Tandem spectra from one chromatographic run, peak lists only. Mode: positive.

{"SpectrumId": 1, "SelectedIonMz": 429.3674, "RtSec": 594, "msms": [[137.033, 29], [137.069, 33], [149.072, 107], [163.088, 142], [165.068, 999], [166.072, 91], [173.075, 32], [173.110, 35], [175.054, 30], [175.090, 63], [177.069, 177], [187.089, 33], [191.087, 127], [201.109, 32], [205.103, 158], [215.125, 28], [219.119, 105], [233.137, 59], [261.169, 30], [275.188, 42], [303.220, 29], [429.368, 157]]}

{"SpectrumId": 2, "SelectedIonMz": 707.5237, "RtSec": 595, "msms": [[377.201, 44], [449.261, 120], [450.264, 38], [451.277, 283], [452.281, 87], [453.283, 14], [605.454, 23], [633.449, 43], [634.451, 20], [705.508, 576], [707.523, 999]]}

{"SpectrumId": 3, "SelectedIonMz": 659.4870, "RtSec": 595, "msms": [[276.254, 15], [341.197, 19], [343.214, 131], [344.219, 26], [352.184, 15], [353.203, 25], [401.222, 17], [403.238, 278], [404.243, 73], [514.499, 30], [532.505, 39], [533.514, 16], [539.441, 82], [540.446, 25], [597.455, 17], [599.464, 388], [600.468, 166], [601.472, 39], [656.449, 44], [656.535, 23], [657.452, 178], [659.485, 999]]}

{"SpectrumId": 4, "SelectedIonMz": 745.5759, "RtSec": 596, "msms": [[109.071, 61], [135.090, 77], [137.033, 400], [175.053, 95], [177.069, 109], [184.053, 999], [189.070, 124], [203.087, 100], [271.157, 64], [313.263, 81], [325.206, 61], [393.273, 54], [411.283, 283], [412.285, 80], [438.295, 100], [493.276, 75], [497.305, 160], [678.548, 79], [687.496, 85], [688.504, 64], [742.546, 271], [743.548, 220]]}

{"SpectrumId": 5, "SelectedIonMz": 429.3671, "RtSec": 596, "msms": [[109.070, 32], [137.070, 65], [149.073, 108], [159.092, 35], [163.089, 218], [164.094, 28], [165.068, 999], [166.072, 90], [173.077, 29], [175.091, 38], [177.069, 210], [177.106, 33], [187.093, 36], [191.086, 152], [201.108, 30], [203.087, 40], [205.105, 124], [206.109, 30], [219.121, 74], [233.135, 39], [427.297, 56], [429.367, 115]]}

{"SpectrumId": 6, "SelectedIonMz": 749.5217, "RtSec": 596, "msms": [[137.033, 12], [184.052, 79], [239.220, 10], [313.264, 20], [411.280, 7], [412.286, 8], [449.262, 19], [467.275, 11], [475.323, 7], [491.273, 8], [493.274, 62], [494.279, 11], [497.307, 159], [498.312, 30], [499.314, 10], [581.452, 11], [687.500, 16], [688.511, 14], [746.512, 28], [746.583, 20], [747.516, 22], [749.521, 999]]}

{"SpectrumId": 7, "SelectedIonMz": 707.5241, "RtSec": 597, "msms": [[137.034, 12], [177.069, 10], [280.130, 10], [315.216, 11], [321.156, 11], [377.199, 17], [422.303, 19], [448.245, 11], [449.260, 83], [450.262, 34], [451.278, 296], [452.278, 95], [453.281, 22], [585.524, 15], [605.458, 10], [633.455, 25], [642.582, 18], [704.441, 10], [704.501, 22], [704.582, 14], [705.508, 372], [707.524, 999]]}

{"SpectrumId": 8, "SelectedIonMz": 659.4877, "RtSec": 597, "msms": [[276.255, 15], [341.200, 24], [343.216, 162], [344.219, 38], [353.199, 15], [373.229, 28], [401.227, 13], [403.240, 483], [404.243, 113], [405.244, 26], [514.493, 21], [532.509, 18], [539.440, 21], [597.447, 35], [598.454, 12], [599.466, 177], [600.468, 72], [601.480, 14], [656.492, 35], [656.537, 21], [657.500, 112], [659.486, 999]]}

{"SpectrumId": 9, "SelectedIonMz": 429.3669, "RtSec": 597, "msms": [[137.069, 46], [138.072, 27], [149.071, 109], [163.089, 215], [165.068, 999], [166.071, 85], [173.111, 32], [175.089, 50], [177.069, 117], [177.108, 39], [178.072, 27], [179.083, 38], [187.093, 42], [189.106, 31], [191.088, 167], [205.103, 126], [206.111, 30], [219.120, 83], [233.139, 71], [427.234, 27], [427.299, 96], [429.368, 115]]}

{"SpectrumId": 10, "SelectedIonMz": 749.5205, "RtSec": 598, "msms": [[184.053, 25], [185.021, 5], [203.035, 6], [239.222, 9], [243.069, 6], [309.234, 6], [313.263, 21], [314.265, 9], [431.249, 6], [449.265, 5], [475.319, 8], [493.274, 86], [494.276, 24], [495.277, 6], [497.306, 179], [498.308, 45], [499.308, 10], [687.496, 9], [688.504, 6], [747.516, 11], [749.520, 999]]}

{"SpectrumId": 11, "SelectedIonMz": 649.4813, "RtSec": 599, "msms": [[109.072, 51], [137.033, 36], [264.255, 67], [265.260, 45], [280.247, 42], [345.230, 109], [346.232, 49], [396.248, 48], [503.503, 83], [504.503, 44], [521.511, 82], [522.517, 47], [579.432, 39], [581.454, 39], [586.484, 52], [587.457, 37], [588.501, 62], [589.456, 175], [590.463, 79], [646.507, 447], [647.462, 329], [649.479, 999]]}

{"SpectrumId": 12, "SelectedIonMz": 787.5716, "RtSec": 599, "msms": [[95.055, 23], [135.092, 24], [184.052, 251], [185.057, 24], [217.177, 50], [235.190, 53], [239.221, 38], [309.232, 230], [310.233, 53], [313.262, 999], [314.266, 212], [315.270, 24], [547.468, 166], [548.473, 53], [561.447, 23], [729.485, 21], [784.441, 50], [785.443, 21], [785.544, 30], [785.580, 34], [785.622, 36], [787.569, 30]]}

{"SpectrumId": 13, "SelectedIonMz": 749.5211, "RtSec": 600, "msms": [[147.093, 32], [149.108, 32], [184.052, 360], [313.262, 45], [325.203, 58], [392.287, 30], [431.248, 65], [465.255, 73], [467.276, 61], [491.269, 46], [493.278, 49], [497.307, 159], [498.314, 45], [581.453, 212], [582.460, 73], [583.460, 48], [687.495, 109], [688.500, 36], [746.530, 63], [746.577, 67], [747.519, 158], [749.525, 999]]}

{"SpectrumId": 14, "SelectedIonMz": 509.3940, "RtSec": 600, "msms": [[93.037, 30], [97.036, 27], [105.040, 34], [109.070, 24], [121.074, 29], [123.013, 31], [123.089, 23], [133.073, 24], [159.090, 26], [163.126, 33], [165.027, 25], [179.082, 28], [181.025, 27], [181.063, 42], [209.060, 22], [223.078, 28], [319.155, 20], [365.172, 23], [449.251, 25], [507.254, 59], [507.295, 45], [509.393, 999]]}

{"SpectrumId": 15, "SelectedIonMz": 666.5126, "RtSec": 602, "msms": [[147.988, 40], [251.187, 25], [257.174, 23], [283.194, 60], [289.203, 53], [315.220, 51], [355.216, 723], [374.295, 154], [375.297, 48], [438.296, 334], [439.301, 82], [440.296, 23], [542.487, 23], [558.487, 26], [602.510, 309], [603.515, 162], [604.510, 25], [611.464, 741], [612.483, 29], [663.496, 41], [664.488, 25], [666.511, 999]]}

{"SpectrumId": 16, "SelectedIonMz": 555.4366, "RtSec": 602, "msms": [[105.039, 43], [107.054, 40], [147.090, 43], [161.109, 51], [165.068, 76], [181.062, 49], [245.137, 43], [296.320, 72], [297.165, 40], [297.216, 57], [299.186, 540], [300.187, 126], [301.163, 90], [301.201, 79], [325.206, 139], [326.208, 45], [552.403, 40], [552.615, 146], [553.280, 47], [553.419, 270], [553.620, 55], [555.437, 999]]}

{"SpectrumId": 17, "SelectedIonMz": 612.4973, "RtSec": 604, "msms": [[84.994, 23], [123.013, 21], [163.053, 17], [181.063, 16], [200.145, 16], [297.174, 16], [297.192, 16], [339.185, 17], [341.200, 22], [353.197, 28], [355.216, 49], [356.222, 23], [357.195, 41], [357.231, 36], [359.213, 32], [555.434, 18], [592.607, 25], [609.335, 46], [609.456, 111], [610.336, 25], [610.449, 76], [612.495, 999]]}

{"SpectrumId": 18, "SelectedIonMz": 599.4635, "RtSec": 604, "msms": [[145.077, 10], [151.087, 10], [159.092, 12], [161.107, 10], [225.150, 12], [277.167, 10], [341.200, 95], [342.203, 21], [343.215, 188], [344.218, 58], [345.229, 114], [346.229, 18], [355.220, 14], [539.440, 40], [540.447, 16], [541.433, 11], [579.435, 11], [581.461, 12], [596.437, 133], [597.312, 14], [597.446, 438], [599.463, 999]]}

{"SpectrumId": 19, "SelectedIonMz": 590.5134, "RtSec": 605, "msms": [[81.034, 129], [95.053, 173], [119.057, 82], [121.074, 80], [123.088, 73], [131.059, 84], [133.073, 79], [145.075, 158], [147.091, 94], [159.092, 87], [161.108, 75], [257.212, 256], [274.238, 236], [280.249, 418], [281.253, 107], [331.218, 101], [337.167, 999], [338.172, 144], [587.461, 257], [587.547, 187], [588.472, 208], [588.545, 133]]}

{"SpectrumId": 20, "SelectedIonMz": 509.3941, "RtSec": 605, "msms": [[95.052, 19], [163.048, 14], [179.085, 18], [181.060, 32], [193.060, 16], [195.082, 18], [209.060, 29], [221.062, 14], [250.096, 13], [279.100, 14], [289.168, 14], [293.159, 14], [295.146, 14], [325.113, 18], [338.167, 14], [339.177, 13], [341.195, 14], [363.173, 14], [449.239, 17], [507.258, 27], [507.293, 32], [509.393, 999]]}

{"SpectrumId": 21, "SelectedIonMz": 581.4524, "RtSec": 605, "msms": [[107.055, 33], [119.056, 59], [121.073, 36], [133.075, 50], [147.092, 39], [159.092, 51], [185.111, 39], [323.186, 180], [324.192, 53], [325.204, 945], [326.207, 187], [327.216, 279], [328.224, 55], [329.198, 45], [353.197, 55], [578.435, 110], [578.587, 51], [578.657, 40], [579.292, 34], [579.437, 823], [579.588, 43], [581.453, 999]]}

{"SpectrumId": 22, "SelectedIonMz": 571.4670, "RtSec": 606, "msms": [[105.040, 33], [107.055, 46], [109.070, 29], [123.014, 34], [135.091, 48], [149.108, 33], [173.112, 37], [175.127, 29], [197.061, 34], [303.222, 44], [313.162, 61], [313.201, 86], [314.208, 31], [315.177, 42], [317.199, 88], [319.213, 97], [513.395, 37], [568.442, 70], [568.560, 38], [569.288, 36], [569.438, 282], [571.466, 999]]}

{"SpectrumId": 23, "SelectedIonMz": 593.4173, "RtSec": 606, "msms": [[280.252, 23], [337.167, 999], [338.170, 206], [339.181, 76], [341.200, 34], [590.451, 28], [591.434, 34], [593.419, 174]]}

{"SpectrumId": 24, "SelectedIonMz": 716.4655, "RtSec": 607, "msms": [[124.972, 8], [184.052, 126], [224.182, 9], [352.310, 31], [365.169, 22], [398.294, 12], [416.313, 41], [417.317, 10], [424.242, 13], [449.269, 10], [460.218, 203], [461.220, 63], [462.220, 55], [463.228, 17], [465.256, 10], [497.275, 36], [571.474, 9], [669.414, 14], [680.487, 9], [713.528, 40], [714.495, 33], [716.465, 999]]}

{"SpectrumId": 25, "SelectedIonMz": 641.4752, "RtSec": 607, "msms": [[262.239, 24], [264.255, 25], [341.237, 71], [357.194, 30], [357.231, 260], [358.234, 67], [383.211, 45], [385.227, 541], [386.232, 124], [403.241, 43], [421.288, 50], [500.477, 37], [518.489, 44], [520.509, 25], [579.439, 25], [581.452, 66], [582.456, 29], [583.468, 29], [585.480, 40], [638.447, 43], [639.461, 179], [641.474, 999]]}

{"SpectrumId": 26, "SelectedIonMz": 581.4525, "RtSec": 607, "msms": [[95.053, 29], [119.057, 38], [133.073, 32], [147.093, 42], [157.077, 36], [169.077, 29], [185.111, 29], [197.111, 37], [211.130, 44], [267.196, 31], [323.187, 340], [324.190, 87], [325.204, 464], [326.207, 128], [327.186, 71], [327.219, 151], [353.200, 30], [578.443, 296], [578.586, 40], [579.315, 31], [579.438, 695], [581.452, 999]]}

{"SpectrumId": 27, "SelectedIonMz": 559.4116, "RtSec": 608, "msms": [[105.039, 42], [107.056, 50], [121.073, 41], [123.089, 39], [133.074, 45], [135.090, 45], [145.074, 49], [147.091, 41], [157.077, 41], [159.093, 61], [165.066, 35], [171.094, 43], [187.127, 36], [299.186, 48], [301.167, 38], [301.202, 95], [303.183, 53], [307.190, 62], [538.514, 41], [556.442, 80], [557.450, 519], [559.412, 999]]}

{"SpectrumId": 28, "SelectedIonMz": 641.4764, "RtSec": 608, "msms": [[264.254, 38], [325.208, 57], [341.235, 71], [357.233, 289], [358.237, 60], [383.209, 68], [385.227, 479], [386.229, 102], [403.240, 56], [421.288, 39], [500.482, 45], [518.493, 52], [579.438, 56], [581.456, 160], [582.458, 57], [583.470, 57], [585.486, 55], [638.448, 78], [638.534, 67], [639.459, 253], [639.541, 46], [641.476, 999]]}

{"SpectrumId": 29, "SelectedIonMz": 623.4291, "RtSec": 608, "msms": [[323.187, 270], [331.942, 61], [333.937, 56], [339.187, 77], [351.951, 75], [367.180, 842], [368.183, 198], [369.195, 833], [370.199, 140], [371.212, 80], [393.962, 175], [413.971, 123], [415.967, 122], [455.982, 175], [475.988, 231], [477.985, 399], [478.989, 69], [540.003, 999], [541.009, 105], [558.016, 323], [620.462, 70], [621.443, 150]]}

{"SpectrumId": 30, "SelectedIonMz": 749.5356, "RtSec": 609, "msms": [[184.052, 37], [205.066, 12], [251.075, 49], [269.087, 30], [361.264, 28], [431.249, 14], [433.266, 51], [434.271, 24], [465.255, 31], [467.268, 14], [493.290, 191], [494.294, 69], [495.293, 14], [581.454, 13], [583.440, 13], [687.494, 72], [688.492, 27], [689.512, 85], [690.512, 37], [746.559, 29], [747.505, 213], [749.535, 999]]}

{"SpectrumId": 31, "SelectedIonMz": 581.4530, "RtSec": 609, "msms": [[107.055, 27], [119.057, 24], [133.073, 25], [145.077, 28], [159.094, 35], [171.094, 26], [175.125, 28], [197.115, 25], [211.129, 24], [267.200, 26], [295.170, 27], [307.190, 30], [323.187, 144], [324.194, 52], [325.203, 576], [326.206, 119], [327.217, 88], [329.200, 30], [578.445, 376], [578.590, 41], [579.438, 999], [581.452, 955]]}

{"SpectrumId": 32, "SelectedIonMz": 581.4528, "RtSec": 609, "msms": [[107.056, 45], [119.058, 34], [133.074, 28], [145.077, 31], [147.092, 24], [159.092, 41], [173.110, 26], [177.068, 25], [211.131, 36], [267.197, 31], [307.194, 67], [323.188, 178], [324.192, 41], [325.203, 954], [326.208, 190], [327.219, 135], [328.216, 29], [578.443, 254], [578.588, 29], [579.306, 27], [579.437, 999], [581.452, 974]]}

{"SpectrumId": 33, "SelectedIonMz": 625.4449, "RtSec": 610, "msms": [[84.995, 20], [323.187, 21], [339.183, 20], [367.179, 42], [369.196, 999], [370.199, 211], [371.205, 49], [477.989, 29], [540.001, 91], [558.017, 29], [622.029, 578], [622.489, 21], [623.034, 147], [623.470, 39], [625.446, 235]]}

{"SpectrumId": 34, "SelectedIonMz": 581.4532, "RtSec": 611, "msms": [[307.192, 71], [323.188, 32], [325.203, 999], [326.207, 232], [327.217, 53], [579.437, 128], [581.452, 471]]}

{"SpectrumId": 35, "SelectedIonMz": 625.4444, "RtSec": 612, "msms": [[339.184, 36], [367.180, 43], [369.195, 999], [370.199, 230], [371.207, 69], [393.964, 26], [477.985, 50], [540.004, 146], [541.008, 21], [558.015, 45], [622.029, 984], [623.033, 224], [623.463, 89], [625.447, 211]]}

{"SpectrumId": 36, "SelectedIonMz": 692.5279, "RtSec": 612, "msms": [[107.053, 14], [135.092, 15], [152.046, 17], [166.061, 13], [177.142, 24], [374.296, 127], [375.297, 33], [376.308, 14], [434.258, 20], [435.270, 15], [438.297, 307], [439.299, 105], [449.260, 269], [450.265, 51], [451.262, 18], [558.485, 19], [628.528, 264], [629.535, 131], [630.540, 37], [689.525, 58], [690.517, 64], [692.528, 999]]}

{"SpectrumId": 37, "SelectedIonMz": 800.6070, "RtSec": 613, "msms": [[72.992, 5], [86.062, 10], [104.076, 176], [105.080, 12], [132.075, 70], [133.077, 8], [178.086, 23], [184.053, 215], [185.055, 27], [476.177, 7], [526.221, 17], [544.362, 11], [545.363, 5], [562.374, 6], [661.518, 10], [735.501, 13], [796.583, 19], [797.577, 117], [797.652, 42], [798.581, 30], [798.666, 33], [800.608, 999]]}

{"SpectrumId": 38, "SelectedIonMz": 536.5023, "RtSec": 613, "msms": [[119.058, 20], [250.238, 71], [256.248, 42], [262.239, 999], [263.242, 214], [264.245, 23], [280.251, 188], [281.252, 30], [518.490, 36]]}

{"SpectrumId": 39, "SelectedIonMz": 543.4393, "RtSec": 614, "msms": [[93.038, 56], [135.091, 68], [149.071, 138], [165.068, 999], [166.071, 68], [173.110, 59], [175.091, 63], [177.069, 194], [189.070, 107], [189.108, 67], [191.086, 215], [203.087, 210], [205.103, 240], [217.105, 82], [231.122, 191], [241.179, 58], [259.154, 87], [269.177, 86], [287.188, 237], [288.188, 56], [541.424, 179], [543.434, 96]]}

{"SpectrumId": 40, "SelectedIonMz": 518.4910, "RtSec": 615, "msms": [[94.034, 26], [250.238, 69], [256.248, 37], [262.238, 999], [263.243, 252], [264.245, 23], [280.251, 191], [281.256, 50], [518.493, 20]]}

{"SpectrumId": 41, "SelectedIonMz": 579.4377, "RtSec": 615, "msms": [[105.039, 12], [121.074, 17], [123.088, 10], [133.075, 27], [135.091, 11], [145.075, 14], [147.091, 26], [159.093, 27], [173.109, 12], [262.239, 30], [321.170, 24], [322.175, 10], [323.187, 195], [324.191, 42], [325.203, 247], [326.208, 38], [327.221, 21], [576.417, 14], [577.346, 12], [577.422, 111], [577.487, 13], [579.437, 999]]}

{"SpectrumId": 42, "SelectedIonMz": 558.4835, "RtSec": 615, "msms": [[95.053, 16], [119.057, 20], [123.089, 21], [133.074, 25], [145.074, 20], [147.092, 19], [161.109, 24], [193.066, 19], [211.131, 19], [299.186, 27], [301.171, 18], [301.203, 84], [302.205, 28], [303.218, 346], [304.223, 65], [305.235, 19], [307.192, 34], [327.216, 42], [328.223, 18], [555.438, 177], [556.444, 128], [558.484, 999]]}

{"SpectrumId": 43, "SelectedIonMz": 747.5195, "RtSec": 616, "msms": [[184.053, 33], [294.304, 5], [361.265, 40], [392.285, 9], [431.252, 58], [432.255, 16], [491.273, 221], [492.275, 67], [493.280, 17], [577.422, 6], [611.465, 11], [687.497, 59], [688.500, 41], [689.505, 13], [744.529, 11], [744.564, 11], [745.540, 11], [747.519, 999]]}

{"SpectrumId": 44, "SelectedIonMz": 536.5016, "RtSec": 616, "msms": [[94.032, 53], [95.053, 64], [109.072, 65], [119.056, 63], [121.073, 65], [123.089, 80], [133.073, 50], [135.090, 69], [147.090, 62], [153.104, 52], [161.108, 58], [175.125, 76], [177.143, 203], [189.143, 63], [245.210, 75], [250.237, 93], [256.247, 50], [262.238, 999], [263.242, 238], [280.250, 200], [281.256, 36], [282.265, 101]]}

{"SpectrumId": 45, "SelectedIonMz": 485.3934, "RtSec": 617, "msms": [[121.072, 33], [123.013, 76], [123.051, 50], [137.028, 42], [137.068, 42], [179.081, 39], [223.076, 38], [235.113, 106], [237.090, 43], [239.116, 31], [267.145, 43], [281.126, 37], [311.169, 35], [315.125, 37], [328.353, 32], [337.153, 41], [409.197, 32], [482.253, 33], [482.556, 35], [483.259, 114], [483.377, 36], [485.393, 999]]}

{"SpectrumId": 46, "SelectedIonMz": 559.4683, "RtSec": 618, "msms": [[303.218, 125], [304.221, 25], [557.453, 16], [559.468, 999]]}

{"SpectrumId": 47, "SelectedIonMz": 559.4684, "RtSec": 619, "msms": [[303.218, 135], [304.220, 32], [305.230, 7], [557.452, 24], [559.468, 999]]}

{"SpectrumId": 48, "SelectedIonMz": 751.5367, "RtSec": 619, "msms": [[119.057, 21], [129.027, 26], [184.053, 22], [203.160, 72], [269.212, 24], [294.301, 45], [307.287, 43], [313.265, 19], [330.267, 21], [361.266, 432], [362.269, 94], [392.285, 134], [495.291, 76], [496.293, 24], [497.304, 130], [498.307, 30], [599.501, 34], [611.541, 33], [612.538, 21], [748.520, 64], [749.534, 86], [751.537, 999]]}

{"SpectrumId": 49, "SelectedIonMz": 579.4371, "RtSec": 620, "msms": [[93.039, 11], [95.053, 10], [105.039, 11], [109.072, 9], [119.058, 16], [133.075, 11], [135.088, 10], [145.077, 10], [157.078, 10], [161.071, 9], [237.092, 7], [321.173, 43], [323.188, 214], [324.192, 48], [325.203, 86], [327.218, 66], [328.221, 10], [349.155, 7], [576.436, 19], [577.339, 8], [577.421, 203], [579.437, 999]]}

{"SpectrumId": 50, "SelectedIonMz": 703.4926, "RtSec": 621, "msms": [[242.148, 6], [299.186, 15], [347.245, 11], [352.312, 7], [393.193, 13], [394.205, 6], [416.314, 12], [430.336, 10], [445.229, 6], [446.231, 7], [447.246, 165], [448.248, 64], [449.260, 35], [555.439, 47], [556.440, 20], [557.441, 6], [641.489, 7], [683.528, 19], [684.533, 9], [700.518, 9], [701.530, 34], [703.493, 999]]}

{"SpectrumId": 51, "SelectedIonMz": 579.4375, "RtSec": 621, "msms": [[105.039, 6], [123.053, 5], [133.076, 7], [135.090, 6], [157.078, 6], [159.093, 8], [161.109, 5], [211.128, 5], [321.170, 22], [323.187, 155], [324.191, 24], [325.203, 63], [326.207, 6], [327.219, 34], [576.429, 14], [576.459, 15], [577.339, 7], [577.423, 60], [579.437, 999]]}

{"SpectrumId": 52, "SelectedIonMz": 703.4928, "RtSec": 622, "msms": [[171.018, 5], [174.080, 6], [242.149, 7], [299.186, 20], [347.247, 13], [393.197, 14], [430.337, 11], [447.246, 175], [448.249, 62], [449.258, 19], [555.437, 57], [556.442, 23], [701.533, 17], [703.493, 999]]}

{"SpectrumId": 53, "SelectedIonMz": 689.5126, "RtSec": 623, "msms": [[107.015, 8], [137.031, 6], [280.132, 6], [343.213, 18], [349.204, 12], [372.277, 10], [403.240, 25], [404.240, 10], [433.266, 222], [434.271, 72], [435.273, 12], [436.282, 23], [553.459, 12], [567.476, 6], [605.456, 43], [606.462, 24], [627.500, 37], [628.512, 17], [686.438, 14], [686.519, 19], [687.518, 129], [689.513, 999]]}

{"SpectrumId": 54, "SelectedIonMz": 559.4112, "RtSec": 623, "msms": [[105.039, 18], [119.058, 47], [133.073, 25], [145.078, 20], [149.108, 19], [159.093, 29], [173.111, 30], [183.097, 15], [187.129, 26], [199.132, 18], [237.092, 13], [267.197, 15], [275.189, 25], [300.190, 13], [303.184, 17], [303.218, 85], [304.224, 27], [307.192, 40], [308.198, 26], [556.445, 30], [557.447, 132], [559.411, 999]]}

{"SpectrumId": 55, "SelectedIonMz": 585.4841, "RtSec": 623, "msms": [[147.094, 72], [159.092, 32], [161.109, 32], [173.110, 40], [211.128, 52], [227.160, 28], [267.199, 61], [282.266, 32], [285.205, 41], [299.192, 59], [325.204, 82], [326.208, 41], [327.218, 460], [328.220, 88], [329.235, 900], [330.240, 174], [331.217, 68], [582.457, 308], [583.283, 42], [583.363, 38], [583.468, 973], [585.483, 999]]}

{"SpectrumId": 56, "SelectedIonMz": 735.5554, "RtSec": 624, "msms": [[137.033, 6], [280.130, 6], [377.202, 15], [449.263, 59], [450.266, 19], [451.277, 211], [452.281, 65], [453.284, 8], [633.485, 7], [634.492, 6], [661.480, 13], [662.488, 10], [670.539, 6], [733.540, 281], [735.555, 999]]}

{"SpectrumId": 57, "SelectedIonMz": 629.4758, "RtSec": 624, "msms": [[84.994, 13], [247.152, 26], [251.159, 8], [265.163, 74], [266.166, 11], [269.176, 9], [293.161, 21], [370.232, 12], [371.211, 283], [372.217, 54], [373.228, 42], [374.232, 18], [375.245, 10], [405.289, 68], [406.298, 17], [567.468, 18], [568.473, 10], [611.463, 12], [626.490, 25], [626.535, 61], [627.461, 119], [629.476, 999]]}

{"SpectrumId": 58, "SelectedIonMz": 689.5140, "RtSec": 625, "msms": [[235.114, 38], [343.216, 85], [349.197, 40], [361.231, 41], [403.240, 174], [404.241, 60], [433.272, 235], [434.264, 78], [436.283, 37], [438.295, 36], [567.468, 55], [622.545, 56], [627.500, 412], [628.500, 187], [629.508, 59], [686.441, 240], [686.506, 146], [687.398, 50], [687.447, 87], [687.517, 999], [687.587, 127], [689.515, 913]]}

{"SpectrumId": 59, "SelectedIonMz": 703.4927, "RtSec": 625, "msms": [[438.293, 29], [447.247, 70], [448.251, 22], [449.261, 999], [450.265, 242], [451.267, 29], [642.548, 29], [701.557, 24], [703.493, 202]]}

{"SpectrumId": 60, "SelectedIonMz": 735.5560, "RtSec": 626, "msms": [[121.072, 5], [315.220, 7], [416.309, 14], [417.316, 8], [449.261, 12], [450.260, 6], [451.278, 248], [452.282, 79], [453.286, 11], [479.341, 9], [480.301, 9], [480.345, 8], [612.529, 6], [670.535, 18], [671.541, 5], [732.540, 11], [732.603, 9], [733.544, 56], [735.555, 999]]}

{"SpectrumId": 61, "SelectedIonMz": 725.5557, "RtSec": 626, "msms": [[137.032, 8], [337.264, 13], [469.310, 326], [470.315, 90], [471.315, 12], [551.327, 12], [593.510, 25], [594.511, 10], [607.393, 7], [685.436, 18], [686.437, 9], [722.557, 10], [723.516, 8], [723.562, 8], [725.556, 999]]}

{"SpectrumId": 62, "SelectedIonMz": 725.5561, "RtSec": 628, "msms": [[135.090, 8], [137.032, 8], [337.263, 23], [469.310, 350], [470.313, 97], [471.316, 16], [495.261, 9], [551.328, 9], [552.333, 7], [593.513, 24], [594.510, 10], [607.388, 7], [608.386, 7], [725.555, 999]]}

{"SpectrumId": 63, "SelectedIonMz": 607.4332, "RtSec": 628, "msms": [[105.039, 28], [119.056, 26], [133.074, 32], [145.075, 27], [147.091, 39], [157.079, 36], [171.094, 36], [181.079, 59], [195.096, 33], [197.111, 27], [209.115, 50], [251.164, 53], [269.176, 42], [279.160, 32], [297.171, 43], [351.184, 999], [352.188, 205], [353.197, 106], [354.203, 26], [355.214, 46], [604.498, 27], [607.433, 552]]}

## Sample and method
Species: Sarcophyton glaucum
Acquired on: maXis
Preparation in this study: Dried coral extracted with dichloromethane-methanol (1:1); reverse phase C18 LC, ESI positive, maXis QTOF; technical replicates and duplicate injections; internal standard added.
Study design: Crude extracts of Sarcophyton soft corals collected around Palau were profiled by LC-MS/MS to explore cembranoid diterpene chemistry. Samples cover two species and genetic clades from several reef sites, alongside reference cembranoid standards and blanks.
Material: soft coral crude extract
Strain: S. glaucum clade F
Method: C18 reverse phase, ESI positive, maXis
Latitude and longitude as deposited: 7.27 N, 134.53 E
Setting: Short Drop-Off
Extract: dichloromethane-methanol (1:1)
Dataset: Sarcophyton coral samples from Palau
